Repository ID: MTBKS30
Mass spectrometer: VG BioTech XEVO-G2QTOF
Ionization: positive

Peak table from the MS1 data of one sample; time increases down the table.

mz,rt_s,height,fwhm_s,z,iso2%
479.293,546,5.3e2,3,-,-
139.988,546,6.1e2,11,-,-
141.983,547,3.3e2,1,-,-
158.002,547,3.1e2,1,-,-
186.979,547,3.7e2,3,-,-
521.344,548,7.4e2,2,-,-
131.532,549,3.2e2,1,-,-
478.301,549,5.3e2,2,-,-
113.018,551,3.6e2,1,-,-
158.961,551,3.1e2,1,-,-
279.233,552,3.8e2,1,-,-
353.266,552,3.2e2,1,-,-
141.984,552,4.3e2,1,-,-
353.263,552,3.7e2,1,-,-
111.523,554,4.7e2,1,-,-
186.981,554,3.7e2,2,-,-
90.508,555,5.7e2,1,-,-
90.508,556,4.5e2,0,-,-
153.129,556,3.0e2,1,-,-
113.016,557,4.2e2,5,-,-
90.506,558,5.1e2,4,-,-
112.519,558,3.2e2,1,-,-
90.509,559,3.5e2,0,-,-
326.375,560,3.6e2,1,1,-
521.341,560,5.2e2,1,-,-
255.232,562,3.3e2,2,-,-
113.017,563,3.4e2,1,-,-
326.375,563,4.4e2,2,-,-
224.167,563,4.1e2,3,-,-
163.039,564,4.0e2,0,-,-
91.503,565,3.3e2,1,-,-
186.981,565,3.5e2,2,-,-
224.163,565,4.0e2,2,-,-
279.230,566,4.1e2,1,-,-
142.122,566,3.1e2,1,-,-
163.039,568,3.2e2,2,-,-
141.982,569,3.1e2,4,-,-
111.521,569,5.7e2,1,-,-
113.016,569,3.9e2,4,-,-
255.231,571,3.5e2,1,-,-
224.163,571,3.9e2,3,-,-
91.503,572,3.2e2,1,-,-
186.980,573,4.6e2,5,-,-
111.521,574,5.9e2,7,-,-
131.533,574,3.3e2,2,-,-
255.233,575,4.6e2,1,1,-
90.500,575,3.0e2,1,-,-
131.531,575,3.1e2,1,-,-
184.985,576,8.8e2,11,-,-
184.989,576,4.6e2,1,-,-
355.416,577,3.1e2,2,-,-
90.506,577,5.8e2,3,-,-
130.050,577,3.1e2,3,-,-
354.410,577,7.9e2,4,-,-
113.017,577,3.4e2,3,-,-
141.983,578,3.1e2,1,-,-
186.979,578,3.6e2,3,-,-
163.038,579,3.2e2,2,-,-
184.983,580,6.9e2,0,-,-
255.233,580,3.7e2,2,-,-
113.017,580,3.8e2,1,-,-
354.422,580,3.1e2,1,-,-
130.051,580,3.8e2,2,-,-
90.502,581,4.4e2,1,-,-
111.521,581,5.7e2,2,-,-
354.404,581,3.1e2,1,-,-
163.035,582,3.6e2,1,-,-
90.506,583,6.5e2,5,-,-
139.985,583,4.3e2,1,-,-
112.519,583,3.5e2,2,-,-
140.995,584,3.1e2,3,-,-
186.982,584,4.1e2,1,-,-
163.038,585,3.1e2,3,-,-
255.234,586,3.2e2,1,-,-
139.985,586,5.9e2,1,-,-
156.990,587,3.1e2,1,-,-
139.988,587,7.4e2,8,1,-
255.233,588,3.5e2,1,-,-
112.519,588,3.7e2,1,-,-
186.985,588,3.3e2,1,-,-
90.506,589,7.0e2,2,-,-
140.996,589,3.2e2,3,-,-
224.166,590,3.2e2,2,-,-
255.233,590,4.8e2,2,-,-
186.982,590,3.9e2,2,-,-
255.227,590,3.2e2,1,-,-
454.295,591,4.8e2,1,-,-
497.344,592,4.7e2,3,-,-
497.334,592,4.7e2,2,-,-
139.988,595,7.8e2,7,-,-
186.983,595,3.2e2,1,-,-
163.039,595,3.4e2,2,-,-
112.520,596,3.4e2,1,-,-
279.230,596,3.1e2,3,-,-
90.508,597,4.4e2,1,-,-
224.165,597,3.4e2,2,-,-
141.980,598,3.7e2,0,-,-
255.239,598,4.2e2,1,-,-
186.982,598,4.9e2,3,-,-
223.988,598,3.3e2,3,-,-
91.506,598,3.1e2,1,-,-
279.231,599,3.2e2,1,-,-
283.260,599,3.0e2,2,-,-
186.982,599,3.2e2,1,-,-
224.164,602,3.0e2,1,-,-
142.123,602,3.1e2,1,-,-
186.982,602,5.0e2,2,-,-
90.505,602,8.8e2,2,-,-
131.534,603,3.6e2,1,-,-
91.502,603,3.0e2,1,-,-
283.265,604,3.4e2,1,-,-
223.991,604,3.4e2,1,-,-
190.959,605,3.1e2,1,-,-
139.988,605,8.7e2,15,-,-
140.995,605,3.2e2,3,-,-
163.039,605,3.2e2,2,-,-
113.016,605,4.7e2,4,-,-
283.266,606,3.3e2,1,-,-
142.123,607,4.1e2,1,-,-
283.262,607,3.9e2,2,-,-
186.981,607,3.8e2,1,-,-
130.050,607,3.6e2,1,-,-
283.265,608,3.8e2,1,-,-
131.533,608,3.6e2,1,-,-
112.518,609,4.2e2,2,-,-
186.979,609,3.2e2,2,-,-
140.995,609,3.9e2,1,-,-
224.166,609,3.5e2,2,-,-
223.988,609,3.3e2,1,-,-
184.990,609,5.2e2,1,-,-
111.522,610,5.7e2,2,-,-
141.984,610,3.6e2,2,-,-
283.262,610,5.1e2,2,-,-
223.990,610,3.1e2,1,-,-
142.123,610,4.0e2,4,-,-
186.982,610,3.8e2,1,-,-
130.049,611,3.9e2,3,-,-
283.259,612,3.3e2,1,-,-
113.016,612,4.3e2,1,-,-
111.521,612,7.0e2,2,-,-
141.984,613,3.7e2,1,-,-
91.503,613,3.7e2,1,-,-
283.263,613,6.4e2,2,1,-
186.983,614,4.3e2,3,-,-
90.504,615,4.8e2,1,-,-
130.050,615,3.7e2,1,-,-
224.168,615,3.4e2,1,-,-
141.984,615,3.4e2,1,-,-
90.506,616,6.2e2,3,-,-
224.163,616,3.9e2,2,-,-
142.123,617,3.7e2,2,-,-
163.039,617,3.8e2,2,-,-
112.519,618,4.6e2,1,-,-
113.018,618,4.2e2,1,-,-
186.983,618,3.7e2,3,-,-
91.503,618,3.3e2,2,-,-
142.120,619,3.2e2,1,-,-
224.165,619,3.5e2,3,-,-
91.504,620,3.3e2,0,-,-
182.963,620,3.4e2,1,-,-
223.989,621,3.8e2,2,-,-
186.980,621,4.0e2,3,-,-
283.264,621,8.8e2,10,-,-
223.991,622,3.6e2,1,-,-
130.050,625,3.8e2,4,-,-
223.992,625,4.9e2,1,-,-
223.988,627,5.1e2,4,-,-
173.132,627,4.6e2,5,-,-
186.982,628,4.0e2,4,-,-
184.990,628,3.6e2,1,-,-
283.261,628,5.7e2,1,-,-
223.991,628,3.1e2,2,-,-
255.209,628,5.3e2,1,-,-
113.017,628,4.8e2,1,-,-
131.533,628,3.8e2,2,-,-
283.264,628,8.8e2,5,-,-
90.505,629,7.2e2,3,-,-
130.049,629,4.6e2,3,-,-
301.219,629,3.7e2,1,-,-
90.509,630,4.7e2,1,-,-
301.213,630,3.4e2,2,1,-
284.911,630,3.4e2,1,-,-
163.039,631,4.9e2,1,-,-
184.983,631,6.4e2,1,1,-
131.533,631,3.5e2,4,-,-
267.269,631,3.2e2,2,-,-
223.985,632,3.7e2,1,-,-
90.506,633,6.7e2,5,-,-
163.037,633,3.3e2,1,-,-
112.516,634,3.2e2,1,-,-
110.019,634,3.5e2,1,-,-
186.978,634,3.5e2,1,-,-
186.982,635,4.4e2,1,-,-
163.038,635,3.5e2,1,-,-
284.911,636,4.2e2,2,-,-
186.984,636,4.9e2,0,-,-
186.980,637,3.4e2,2,-,-
90.504,637,5.7e2,2,-,-
267.268,637,3.0e2,4,-,-
284.916,638,3.1e2,1,-,-
283.263,638,7.3e2,4,-,-
223.989,639,6.0e2,3,-,-
91.504,640,3.6e2,1,-,-
283.265,640,6.7e2,3,-,-
284.912,641,3.2e2,3,-,-
224.165,641,3.4e2,1,-,-
190.959,641,3.3e2,1,-,-
223.989,641,3.3e2,2,-,-
90.505,642,7.8e2,3,-,-
90.509,642,4.2e2,1,-,-
112.519,642,4.0e2,4,-,-
283.264,643,5.0e2,2,1,-
131.534,643,3.1e2,4,-,-
186.982,643,3.8e2,5,-,-
267.269,643,3.8e2,1,-,-
224.166,644,3.6e2,1,-,-
186.979,644,3.2e2,1,-,-
283.267,644,3.9e2,1,-,-
141.984,645,3.9e2,3,-,-
139.988,645,8.3e2,4,-,-
284.913,645,4.1e2,1,-,-
90.509,645,3.1e2,1,-,-
267.273,646,3.3e2,2,-,-
224.164,646,4.6e2,4,-,-
188.958,647,3.1e2,1,-,-
255.231,647,3.1e2,1,-,-
90.506,647,5.9e2,2,-,-
281.246,649,3.1e2,1,-,-
297.241,650,3.0e2,1,-,-
268.275,650,3.7e2,1,-,-
319.286,650,3.6e2,2,-,-
284.268,651,4.6e2,2,-,-
265.252,651,3.5e2,1,-,-
171.151,651,3.1e2,2,-,-
354.412,651,3.5e2,1,-,-
279.231,651,4.3e2,1,-,-
284.274,651,3.5e2,1,-,-
363.313,652,4.1e2,3,-,-
263.237,652,6.5e2,3,-,-
377.325,652,3.6e2,2,-,-
85.075,652,5.5e2,1,-,-
142.122,652,4.9e2,2,-,-
570.595,652,8.1e2,1,-,-
617.436,652,3.6e2,1,-,-
509.404,652,3.3e2,1,-,-
245.226,652,3.2e2,3,-,-
570.455,652,3.1e2,1,-,-
317.213,652,5.5e2,2,-,-
315.201,652,4.6e2,1,-,-
599.404,652,4.6e2,1,-,-
227.201,652,4.4e2,1,-,-
265.254,652,3.9e2,1,-,-
482.405,652,3.9e2,2,-,-
223.991,652,3.5e2,1,-,-
291.196,652,3.2e2,0,-,-
255.233,652,7.0e2,2,-,-
110.020,652,5.3e2,6,-,-
171.149,652,4.6e2,3,-,-
616.425,653,3.6e2,1,-,-
383.260,653,6.3e2,1,1,-
615.402,653,6.3e2,1,-,-
526.434,653,4.8e2,1,-,-
615.412,653,6.2e2,1,-,-
255.229,653,7.7e2,3,-,-
381.237,653,5.0e2,1,-,-
181.122,653,8.8e2,1,-,-
142.120,653,5.7e2,1,-,-
599.646,653,3.8e2,1,-,-
333.299,653,3.5e2,1,-,-
465.389,653,3.4e2,2,-,-
503.324,653,4.5e2,1,-,-
111.521,653,3.6e2,1,-,-
415.279,653,3.2e2,1,-,-
547.365,653,6.9e2,1,-,-
249.265,654,3.2e2,3,-,-
377.327,654,7.7e2,1,-,-
445.123,654,3.9e2,1,-,-
465.382,654,6.1e2,2,-,-
466.406,654,4.6e2,1,-,-
315.199,654,3.9e2,1,-,-
354.409,654,3.8e2,3,-,-
265.256,654,3.5e2,1,-,-
459.305,654,7.6e2,3,1,-
415.283,654,4.9e2,3,-,-
503.341,654,4.7e2,2,-,-
503.336,654,6.9e2,3,-,-
421.349,654,5.8e2,1,-,-
600.421,654,4.4e2,1,-,-
327.252,654,4.1e2,3,-,-
123.117,654,3.3e2,5,-,-
255.234,654,6.5e2,3,-,-
297.244,654,6.5e2,3,1,-
153.128,654,5.4e2,2,-,-
422.386,654,4.5e2,2,-,-
102.127,654,4.5e2,4,-,-
570.606,654,3.5e2,2,-,-
421.354,656,6.2e2,3,-,-
225.170,656,4.8e2,2,-,-
282.248,656,3.2e2,2,-,-
723.464,656,3.1e2,4,-,-
95.085,656,3.1e2,2,-,-
526.440,656,4.6e2,3,-,-
289.179,656,4.6e2,2,-,-
223.990,656,3.6e2,5,-,-
504.340,656,3.4e2,2,-,-
509.406,656,3.1e2,2,-,-
466.401,656,3.1e2,2,-,-
438.379,656,6.3e2,3,-,-
333.302,656,4.7e2,2,-,-
631.404,656,4.2e2,2,-,-
599.624,656,3.5e2,1,-,-
318.216,656,3.3e2,1,-,-
591.388,656,6.5e2,3,-,-
631.393,656,3.6e2,3,-,-
583.424,656,3.3e2,1,-,-
279.154,656,3.1e2,2,-,-
635.425,656,4.9e2,3,-,-
598.398,656,4.3e2,2,-,-
279.226,656,4.2e2,1,-,-
343.229,656,5.3e2,1,-,-
526.424,656,4.8e2,1,-,-
570.454,656,4.6e2,3,-,-
582.403,656,4.4e2,2,-,-
371.253,656,4.2e2,3,-,-
466.414,656,3.3e2,4,-,-
365.251,656,6.9e2,2,-,-
658.508,656,3.2e2,5,-,-
315.196,657,7.2e2,1,-,-
614.484,657,4.3e2,2,1,-
597.386,657,3.7e2,1,-,-
587.408,657,3.6e2,2,-,-
347.238,657,3.5e2,1,-,-
503.331,657,8.2e2,1,-,-
233.155,657,6.3e2,2,-,-
249.258,657,6.2e2,5,-,-
655.379,657,5.9e2,3,-,-
570.463,657,4.4e2,1,1,-
636.422,657,3.1e2,1,-,-
573.396,657,3.0e2,2,-,-
233.152,657,6.5e2,2,-,-
279.232,657,6.3e2,5,-,-
382.248,657,5.4e2,2,-,-
602.425,657,5.3e2,2,-,-
109.100,657,3.7e2,1,-,-
207.158,657,3.4e2,5,-,-
273.185,657,3.4e2,1,-,-
289.181,657,3.3e2,1,-,-
170.098,657,3.1e2,1,-,-
265.254,657,3.1e2,1,-,-
645.417,657,4.9e2,1,1,23
399.258,657,4.6e2,1,-,-
268.083,657,3.9e2,4,-,-
171.152,657,3.8e2,1,-,-
189.126,657,3.1e2,1,-,-
395.251,657,3.1e2,1,-,-
299.200,657,8.1e2,3,-,-
459.311,657,7.6e2,3,-,-
415.289,657,4.7e2,1,-,-
125.059,657,3.6e2,1,-,-
384.261,657,3.4e2,3,-,-
365.245,657,6.3e2,2,-,-
631.401,657,5.2e2,2,-,-
343.223,657,4.8e2,1,-,-
280.259,657,3.3e2,2,-,-
435.276,657,3.6e2,1,-,-
663.405,657,3.6e2,2,-,-
352.324,657,4.0e2,1,-,-
289.175,657,3.3e2,1,-,-
597.396,657,5.1e2,1,-,-
182.125,657,4.4e2,3,-,-
255.228,657,4.0e2,2,-,-
619.416,657,3.9e2,1,-,-
408.262,657,3.5e2,1,-,-
395.257,657,3.4e2,1,-,-
104.106,658,3.2e2,1,-,-
316.212,658,3.0e2,1,-,-
626.657,658,7.6e2,3,1,-
377.330,658,7.5e2,1,-,-
299.200,658,7.0e2,2,-,-
662.419,658,6.9e2,2,-,-
465.377,658,6.0e2,2,-,-
482.399,658,5.3e2,1,-,-
503.336,658,7.5e2,1,-,-
391.279,658,4.3e2,1,-,-
510.439,658,3.7e2,1,-,-
269.246,658,3.1e2,1,-,-
459.315,658,5.0e2,1,-,-
235.136,658,3.9e2,2,-,-
237.146,658,3.8e2,2,-,-
591.372,658,3.7e2,1,-,-
291.194,658,3.7e2,1,-,-
421.354,658,6.3e2,1,-,-
371.256,658,4.6e2,1,-,-
235.182,658,3.6e2,1,-,-
187.127,658,3.1e2,1,-,-
438.373,658,6.4e2,2,-,-
633.426,658,6.3e2,1,-,-
415.280,658,5.8e2,4,-,-
421.346,658,5.0e2,1,1,-
333.302,658,4.6e2,1,-,-
